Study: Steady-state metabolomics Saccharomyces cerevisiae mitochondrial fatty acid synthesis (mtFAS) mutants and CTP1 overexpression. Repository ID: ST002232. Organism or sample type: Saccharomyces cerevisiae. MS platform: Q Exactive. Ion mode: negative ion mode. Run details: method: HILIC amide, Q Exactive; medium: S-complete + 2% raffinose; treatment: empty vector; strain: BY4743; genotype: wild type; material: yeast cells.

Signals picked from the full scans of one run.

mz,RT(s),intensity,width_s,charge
96.961,65,1.1e8,2,-
116.929,65,2.2e7,2,-
179.883,65,3.2e7,1,-
134.895,65,2.1e7,1,-
196.886,65,1.4e7,1,-
259.839,65,8.5e7,1,-
91.030,68,3.1e7,3,-
130.041,68,4.8e7,2,-
106.041,69,3.5e8,2,-
83.025,69,2.6e7,2,-
90.010,69,1.7e7,2,1
96.960,70,5.2e7,2,-
116.929,71,1.6e7,2,-
109.041,72,2.5e7,1,-
83.025,72,3.9e7,2,-
116.929,73,1.3e7,12,-
83.025,74,3.8e7,2,-
134.895,75,1.8e7,1,-
259.839,75,1.5e7,2,-
83.025,76,4.0e7,3,-
91.030,76,3.0e7,14,1
90.010,76,1.8e7,2,1
124.052,76,1.6e7,15,-
105.046,76,1.6e7,15,1
175.063,76,1.2e7,15,1
130.041,77,5.6e7,10,1
107.037,77,5.2e7,7,-
145.052,77,5.0e7,11,-
131.037,77,4.9e7,7,-
120.057,77,3.9e7,15,1
132.057,77,3.9e7,15,1
157.052,77,3.8e7,11,1
118.041,77,3.6e7,10,1
121.052,77,3.2e7,9,1
171.068,77,3.1e7,14,1
107.045,77,2.8e7,10,1
159.068,77,2.6e7,11,1
172.063,77,2.3e7,7,1
134.036,77,2.2e7,11,-
133.052,77,2.1e7,11,1
144.057,77,1.8e7,14,-
147.068,77,1.8e7,15,1
186.079,77,1.8e7,14,1
148.052,77,1.7e7,15,-
116.026,77,1.6e7,10,-
198.079,77,1.6e7,11,1
92.026,77,1.5e7,11,-
163.063,77,1.5e7,11,1
225.090,77,1.3e7,11,1
213.090,77,1.3e7,11,1
155.037,77,1.2e7,6,1
136.052,77,1.2e7,15,1
259.839,79,1.2e7,2,-
134.895,79,1.2e7,2,-
90.010,81,2.2e7,5,-
146.036,81,1.5e7,10,1
122.036,81,1.4e7,11,-
83.025,83,3.9e7,4,1
83.025,84,3.8e7,3,-
109.041,84,2.6e7,7,-
91.030,85,2.1e7,2,-
473.283,86,6.8e7,4,1
107.045,86,2.0e7,2,-
293.179,87,2.1e7,6,-
279.163,87,1.2e7,6,-
365.073,87,1.3e8,1,1
531.303,87,1.0e8,1,1
96.960,87,5.5e7,3,-
297.137,87,2.2e7,3,-
363.115,87,1.4e7,1,-
307.195,87,1.2e7,5,-
279.127,88,5.6e7,5,1
79.957,88,2.9e7,4,-
265.148,88,1.1e10,6,1
95.953,88,1.5e7,3,-
309.174,88,1.3e7,6,-
304.159,89,4.5e7,2,1
83.025,89,2.2e7,3,-
263.132,89,5.8e7,3,1
95.953,89,1.3e7,3,-
339.200,90,6.5e7,6,1
326.188,90,3.2e7,5,-
365.073,90,4.3e7,1,1
325.184,90,1.6e8,5,-
96.960,91,4.4e7,2,-
311.169,92,1.3e8,5,1
297.153,92,4.0e7,6,1
365.073,92,2.9e7,1,1
281.143,92,2.1e7,5,-
96.960,93,3.6e7,2,-
83.025,93,2.6e7,2,-
96.960,95,3.1e7,3,-
365.073,95,2.5e7,1,-
109.041,95,2.2e7,4,-
365.073,96,1.8e7,1,-
106.042,97,4.2e8,7,-
83.025,97,4.4e7,3,-
186.079,98,1.7e7,19,1
365.073,98,1.5e7,1,-
198.079,98,1.4e7,19,-
